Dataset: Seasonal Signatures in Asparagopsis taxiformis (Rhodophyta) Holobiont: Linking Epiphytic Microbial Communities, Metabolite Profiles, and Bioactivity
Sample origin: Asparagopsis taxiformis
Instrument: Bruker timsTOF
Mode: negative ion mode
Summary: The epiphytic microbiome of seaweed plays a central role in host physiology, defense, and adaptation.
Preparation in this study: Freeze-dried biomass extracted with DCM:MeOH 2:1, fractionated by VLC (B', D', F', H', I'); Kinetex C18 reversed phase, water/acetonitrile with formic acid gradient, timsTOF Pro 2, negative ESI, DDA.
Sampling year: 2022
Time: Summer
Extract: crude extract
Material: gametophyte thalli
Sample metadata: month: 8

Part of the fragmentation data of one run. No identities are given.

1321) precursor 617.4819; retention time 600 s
<pre>
126.9043 <30>
283.2621 <28>
284.2748 <14>
363.1857 <100>
364.1845 <21>
531.3712 <84>
532.3698 <22>
601.4503 <64>
602.4536 <35>
617.4780 <46>
</pre>

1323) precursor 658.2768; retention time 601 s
<pre>
126.9057 <100>
284.2585 <39>
285.2573 <28>
312.2898 <64>
313.2959 <33>
314.2986 <27>
593.3151 <39>
</pre>

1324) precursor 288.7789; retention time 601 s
<pre>
126.9043 <100>
</pre>

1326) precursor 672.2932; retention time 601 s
<pre>
126.9053 <100>
186.0972 <10>
284.2595 <46>
285.2656 <14>
341.2460 <7>
428.2375 <11>
448.2456 <33>
488.2543 <11>
593.3192 <10>
</pre>

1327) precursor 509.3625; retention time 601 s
<pre>
126.9050 <100>
</pre>

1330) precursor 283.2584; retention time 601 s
<pre>
283.2650 <100>
</pre>

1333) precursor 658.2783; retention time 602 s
<pre>
126.9052 <100>
284.2611 <29>
312.2917 <58>
611.3420 <15>
</pre>

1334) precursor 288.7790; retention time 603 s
<pre>
126.9055 <100>
</pre>

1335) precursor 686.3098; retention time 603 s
<pre>
126.9045 <99>
162.9819 <34>
296.2595 <25>
298.2719 <18>
305.0042 <18>
641.5728 <100>
642.5755 <28>
</pre>

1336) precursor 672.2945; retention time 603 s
<pre>
126.9052 <100>
282.2828 <13>
284.2570 <78>
285.2682 <20>
305.0047 <20>
468.2562 <10>
488.2497 <17>
611.3300 <13>
</pre>

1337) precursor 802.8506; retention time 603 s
<pre>
126.9051 <100>
</pre>

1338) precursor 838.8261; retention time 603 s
<pre>
126.9050 <100>
</pre>

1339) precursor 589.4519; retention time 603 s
<pre>
112.9847 <21>
126.9049 <24>
241.2174 <68>
256.2315 <21>
257.2115 <24>
283.2641 <20>
347.2242 <22>
533.3543 <27>
534.3531 <25>
589.4503 <100>
</pre>

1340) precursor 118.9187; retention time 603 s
<pre>
100.9243 <94>
102.9239 <100>
118.9193 <77>
</pre>

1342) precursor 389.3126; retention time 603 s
<pre>
329.2932 <100>
</pre>

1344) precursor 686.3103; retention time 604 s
<pre>
126.9041 <21>
269.2096 <22>
296.2554 <16>
312.2902 <22>
641.5283 <17>
641.5697 <100>
642.5779 <44>
643.6036 <14>
</pre>

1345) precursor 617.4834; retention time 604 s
<pre>
126.9056 <22>
284.2691 <10>
363.1839 <100>
364.1856 <39>
531.3738 <59>
532.3732 <28>
601.4511 <55>
602.4595 <22>
603.4454 <16>
617.4789 <21>
</pre>

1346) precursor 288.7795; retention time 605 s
<pre>
126.9052 <100>
</pre>

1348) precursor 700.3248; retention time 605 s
<pre>
126.9054 <44>
216.9902 <7>
312.2901 <68>
313.2897 <6>
355.3264 <6>
426.2766 <6>
496.2807 <8>
641.5757 <100>
642.5753 <33>
</pre>

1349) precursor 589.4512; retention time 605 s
<pre>
112.9853 <8>
116.9286 <17>
241.2176 <78>
242.2206 <10>
255.2337 <27>
256.2353 <8>
333.2150 <14>
347.2274 <17>
533.3475 <18>
589.4520 <100>
</pre>

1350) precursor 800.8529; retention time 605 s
<pre>
126.9052 <100>
</pre>

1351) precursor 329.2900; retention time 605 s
<pre>
283.2658 <17>
311.2752 <9>
313.2590 <12>
314.2622 <3>
329.2885 <100>
</pre>

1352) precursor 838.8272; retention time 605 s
<pre>
126.9053 <100>
196.8425 <5>
255.2332 <5>
288.7798 <4>
</pre>

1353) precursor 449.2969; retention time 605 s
<pre>
363.1867 <100>
364.1867 <63>
405.2876 <15>
433.2629 <46>
434.2668 <23>
</pre>

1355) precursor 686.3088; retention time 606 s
<pre>
126.9048 <25>
283.2678 <15>
359.0156 <12>
517.2953 <12>
641.5728 <100>
642.5727 <20>
</pre>

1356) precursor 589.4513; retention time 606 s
<pre>
116.9280 <14>
126.9058 <15>
179.1091 <11>
241.2184 <100>
242.2205 <14>
255.2320 <20>
347.2278 <31>
533.3480 <25>
534.3527 <14>
589.4515 <100>
</pre>

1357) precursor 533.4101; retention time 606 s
<pre>
126.9040 <5>
473.3857 <100>
474.3871 <40>
475.3945 <7>
</pre>

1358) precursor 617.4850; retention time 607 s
<pre>
126.9047 <31>
363.1835 <67>
364.1859 <23>
365.1833 <12>
531.3763 <45>
532.3687 <22>
601.4510 <100>
602.4598 <22>
603.4537 <11>
617.4830 <23>
</pre>

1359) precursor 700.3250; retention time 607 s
<pre>
126.9057 <42>
312.2923 <43>
313.2969 <12>
456.2766 <5>
496.2707 <5>
496.2849 <12>
641.5739 <100>
642.5786 <17>
</pre>

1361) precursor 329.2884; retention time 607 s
<pre>
282.2485 <5>
283.2660 <8>
311.2707 <5>
312.2813 <5>
313.2559 <14>
314.2464 <6>
329.2893 <100>
</pre>

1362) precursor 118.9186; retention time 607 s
<pre>
100.9267 <69>
102.9239 <100>
</pre>

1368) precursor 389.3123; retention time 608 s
<pre>
227.2075 <24>
241.9879 <24>
329.2909 <100>
</pre>

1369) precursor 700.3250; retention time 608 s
<pre>
126.9055 <23>
312.2911 <39>
313.2954 <5>
476.2738 <7>
496.2851 <7>
516.2874 <10>
641.5732 <100>
642.5745 <28>
</pre>

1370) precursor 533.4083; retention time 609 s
<pre>
126.9054 <5>
473.3864 <100>
474.3878 <43>
475.3893 <6>
</pre>

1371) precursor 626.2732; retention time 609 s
<pre>
118.9925 <52>
126.9064 <31>
162.9830 <100>
284.2631 <34>
295.2659 <23>
561.3856 <14>
595.8832 <13>
</pre>

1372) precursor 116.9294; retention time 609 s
<pre>
116.9279 <100>
</pre>

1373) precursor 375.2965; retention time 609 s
<pre>
226.0777 <100>
</pre>

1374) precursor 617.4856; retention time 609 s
<pre>
126.9047 <17>
363.1846 <100>
364.1859 <14>
449.8098 <16>
531.3749 <88>
532.3731 <26>
533.3709 <12>
601.4504 <96>
602.4510 <41>
617.4816 <26>
</pre>

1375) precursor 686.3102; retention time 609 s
<pre>
126.9044 <26>
296.2596 <21>
390.2346 <19>
641.5750 <100>
642.5739 <41>
</pre>

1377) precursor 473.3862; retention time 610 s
<pre>
473.3835 <100>
</pre>

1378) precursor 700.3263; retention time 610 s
<pre>
112.9856 <5>
126.9050 <31>
312.2917 <39>
313.2947 <10>
456.2708 <9>
496.2817 <10>
617.4775 <4>
641.5732 <100>
642.5764 <32>
</pre>

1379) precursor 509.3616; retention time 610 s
<pre>
126.9043 <100>
433.2611 <51>
</pre>

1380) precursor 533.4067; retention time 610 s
<pre>
126.9050 <8>
473.3857 <100>
474.3876 <27>
475.3893 <9>
</pre>

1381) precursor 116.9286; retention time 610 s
<pre>
100.9257 <36>
116.9282 <100>
</pre>

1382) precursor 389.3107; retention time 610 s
<pre>
329.2868 <100>
</pre>

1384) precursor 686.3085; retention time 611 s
<pre>
112.9866 <11>
126.9051 <27>
189.0191 <14>
312.2896 <14>
313.2944 <15>
391.0264 <10>
436.2643 <15>
641.5718 <100>
642.5612 <12>
642.5843 <21>
</pre>

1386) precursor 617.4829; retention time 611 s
<pre>
126.9054 <43>
363.1840 <82>
364.1843 <24>
531.3753 <91>
532.3742 <54>
601.4507 <100>
602.4487 <31>
617.4835 <38>
</pre>

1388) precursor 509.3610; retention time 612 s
<pre>
138.0550 <100>
</pre>

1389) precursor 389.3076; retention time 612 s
<pre>
329.2876 <100>
</pre>

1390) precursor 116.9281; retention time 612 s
<pre>
100.9250 <34>
116.9285 <100>
</pre>

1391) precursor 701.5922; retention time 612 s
<pre>
126.9053 <44>
284.9975 <5>
312.2906 <38>
313.2949 <9>
456.2690 <7>
476.2723 <8>
516.2880 <6>
641.5748 <100>
642.5771 <52>
643.5782 <11>
</pre>

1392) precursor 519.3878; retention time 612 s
<pre>
126.9030 <8>
219.0859 <6>
329.2881 <7>
473.3871 <100>
474.3878 <37>
475.3744 <7>
</pre>

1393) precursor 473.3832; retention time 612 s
<pre>
457.3586 <11>
473.3883 <100>
</pre>

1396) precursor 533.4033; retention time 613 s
<pre>
126.9044 <5>
473.3859 <100>
474.3869 <34>
475.3871 <9>
</pre>

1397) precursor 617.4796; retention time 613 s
<pre>
363.1847 <100>
364.1894 <36>
365.1753 <12>
531.3730 <75>
532.3513 <13>
532.3768 <23>
533.3741 <12>
601.4521 <72>
602.4526 <24>
617.4816 <32>
</pre>

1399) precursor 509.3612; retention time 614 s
<pre>
138.0557 <100>
164.0362 <52>
363.1866 <58>
</pre>

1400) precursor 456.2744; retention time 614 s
<pre>
409.2615 <100>
</pre>

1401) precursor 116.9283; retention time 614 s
<pre>
100.9235 <59>
116.9302 <100>
</pre>

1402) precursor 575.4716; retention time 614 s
<pre>
126.9048 <24>
227.2022 <24>
241.2196 <43>
333.2100 <12>
575.4706 <100>
</pre>

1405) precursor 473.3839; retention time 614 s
<pre>
219.0880 <8>
473.3847 <100>
</pre>
